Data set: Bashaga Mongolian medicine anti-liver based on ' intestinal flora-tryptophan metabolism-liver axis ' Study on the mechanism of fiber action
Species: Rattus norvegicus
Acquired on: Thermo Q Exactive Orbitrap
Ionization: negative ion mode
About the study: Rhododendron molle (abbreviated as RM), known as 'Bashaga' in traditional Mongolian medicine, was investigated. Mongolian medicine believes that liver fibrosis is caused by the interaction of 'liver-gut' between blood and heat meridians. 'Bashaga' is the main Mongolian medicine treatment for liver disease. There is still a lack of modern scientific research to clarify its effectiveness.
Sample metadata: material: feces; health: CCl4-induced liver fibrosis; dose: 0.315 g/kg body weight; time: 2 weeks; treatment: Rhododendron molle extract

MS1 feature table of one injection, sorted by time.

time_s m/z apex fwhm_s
123 163.9277 1.3e5 57
123 258.9015 1.1e5 21
123 216.8802 1.0e5 31
123 203.8447 9.1e4 36
123 303.8866 8.0e4 19
123 187.8498 7.0e4 31
123 198.9356 6.6e4 40
123 242.8871 6.2e4 31
123 233.8793 5.9e4 27
123 163.9126 5.9e4 52
123 230.8741 5.6e4 27
123 268.9195 4.2e4 19
123 197.9055 4.1e4 21
123 160.8916 3.8e4 61
125 276.8676 3.3e5 29
125 174.9551 2.9e5 71
125 207.9179 1.8e5 38
125 207.8360 1.5e5 29
125 231.8822 1.5e5 27
125 225.9261 1.5e5 36
125 125.8719 1.4e5 33
125 127.8690 9.3e4 31
125 286.8964 8.7e4 21
125 215.8679 7.6e4 23
125 208.9358 7.4e4 38
125 262.8581 6.5e4 48
125 205.8523 6.5e4 40
125 182.9185 5.9e4 36
125 188.9119 5.7e4 52
125 189.8503 5.5e4 52
125 161.8488 5.4e4 27
125 174.8630 4.9e4 36
125 179.8408 4.9e4 29
125 249.8915 4.7e4 27
125 320.8861 4.5e4 36
125 173.8703 4.4e4 31
125 326.8462 4.0e4 40
125 246.8636 4.0e4 38
125 233.8430 3.7e4 29
125 250.8457 3.7e4 39
125 291.9886 3.4e4 27
128 190.9276 3.6e5 59
128 307.8558 2.4e5 33
128 205.8390 1.8e5 29
128 259.8774 1.8e5 29
128 133.0130 1.7e5 19
128 224.9207 1.2e5 36
128 231.9311 1.2e5 76
128 278.8646 1.1e5 27
128 157.8619 1.0e5 38
128 324.8458 9.4e4 33
128 241.9110 7.3e4 25
128 278.8530 7.0e4 36
128 218.8758 6.6e4 36
128 159.8590 6.3e4 29
128 148.9177 6.0e4 61
128 209.8331 5.6e4 21
128 233.8555 5.5e4 33
128 214.8917 5.3e4 27
128 205.9148 5.1e4 52
128 163.8459 5.0e4 27
128 245.9028 4.6e4 25
128 177.8438 4.5e4 29
128 291.8835 4.3e4 31
128 316.7783 4.3e4 33
128 209.9182 4.2e4 29
128 187.8726 4.1e4 16
128 144.9421 4.0e4 53
128 378.7779 4.0e4 16
128 153.0216 3.9e4 17
128 341.8359 3.4e4 19
128 232.9388 3.4e4 15
128 214.8586 3.3e4 46
128 206.8238 3.3e4 31
130 249.8485 5.8e5 36
130 188.8575 8.0e4 50
130 226.9087 7.6e4 33
130 189.8653 6.9e4 50
130 235.8434 6.5e4 36
130 217.8649 5.2e4 21
130 196.9256 3.8e4 48
130 178.9149 3.5e4 36
130 205.9352 3.3e4 50
133 210.0877 4.4e5 10
133 173.9252 1.0e5 65
133 310.0134 7.5e4 10
133 261.8747 5.4e4 27
133 174.0398 5.2e4 19
133 259.8351 4.7e4 50
136 224.8264 5.8e5 38
136 251.8456 3.7e5 33
136 216.8531 3.0e5 52
136 226.8235 1.8e5 38
136 245.9706 1.6e5 19
136 232.8582 1.1e5 31
136 234.8554 9.2e4 29
136 204.8630 8.9e4 33
136 104.9266 7.1e4 50
136 206.8602 7.1e4 33
136 270.9105 7.1e4 14
136 228.9675 5.6e4 21
136 362.8752 5.4e4 67
136 324.9485 4.9e4 14
136 220.8339 4.3e4 33
136 116.9231 3.9e4 42
136 247.8534 3.8e4 34
136 288.9525 3.6e4 14
136 273.9468 3.2e4 15
138 176.8360 2.1e5 38
138 178.8330 1.8e5 53
138 203.8551 1.0e5 36
138 217.0823 9.5e4 13
138 297.9294 5.8e4 15
138 180.8301 5.6e4 36
138 272.9077 5.1e4 14
138 112.9843 4.1e4 63
138 231.8943 3.8e4 63
138 290.9681 3.6e4 19
140 262.0019 3.7e5 14
140 122.8929 3.3e5 38
140 240.9016 1.9e5 38
140 278.9920 1.3e5 14
140 322.1141 1.2e5 23
140 260.9940 1.0e5 14
140 297.9824 9.4e4 13
140 215.9960 8.6e4 14
140 315.9214 7.1e4 13
140 207.0503 4.9e4 35
140 123.9007 4.7e4 38
140 294.9743 4.5e4 11
140 172.0057 4.5e4 13
140 217.9963 4.4e4 13
140 172.0605 4.4e4 19
140 218.0116 4.4e4 14
140 198.9935 4.1e4 13
140 106.9424 4.0e4 23
140 267.9553 4.0e4 11
140 299.9777 4.0e4 11
140 332.9241 3.6e4 13
140 250.9842 3.5e4 9
140 295.9822 3.5e4 11
140 142.8747 3.4e4 31
140 289.9272 3.2e4 13
142 161.9126 4.4e5 46
142 103.9189 2.8e5 52
142 217.8534 7.6e4 52
142 149.9120 6.1e4 36
142 129.9351 6.0e4 65
142 162.9127 5.3e4 48
142 277.9840 5.2e4 13
142 378.9292 5.1e4 13
142 213.8825 4.6e4 35
142 304.9838 3.8e4 13
144 355.9751 5.4e4 11
144 177.4831 4.1e4 8
144 275.0884 3.7e4 23
146 202.0285 5.3e5 11
146 188.0015 4.5e5 11
146 227.9363 4.0e5 8
146 218.1028 2.8e5 11
146 101.0231 1.6e5 11
146 244.9390 1.4e5 11
146 200.9489 1.2e5 11
146 204.0871 1.0e5 11
146 359.1571 1.0e5 8
146 497.1987 8.2e4 8
146 178.0171 7.5e4 8
146 261.9292 7.2e4 11
146 254.0338 7.2e4 11
146 321.1302 6.6e4 8
146 200.9969 6.5e4 8
146 536.1466 6.4e4 15
146 318.1303 6.1e4 13
146 335.1460 5.9e4 29
146 163.0060 5.8e4 8
146 268.0497 5.7e4 13
146 787.2254 4.7e4 8
146 195.0328 3.9e4 19
146 264.1451 3.7e4 8
146 333.1304 3.5e4 15
146 665.2137 3.5e4 8
146 238.0023 3.4e4 15
148 236.0231 4.6e5 11
148 233.9721 2.4e5 8
148 225.0911 2.4e5 8
148 187.1080 2.2e5 8
148 245.0776 2.2e5 8
148 473.1509 1.8e5 13
148 184.0719 1.7e5 8
148 187.0716 1.6e5 7
148 243.1347 1.5e5 7
148 140.0818 1.4e5 8
148 163.0602 1.3e5 11
148 209.0119 1.3e5 11
148 288.1202 1.3e5 10
148 251.0770 1.3e5 10
148 306.1127 1.2e5 8
148 150.0410 1.2e5 7
148 217.1188 1.2e5 8
148 299.9577 1.1e5 7
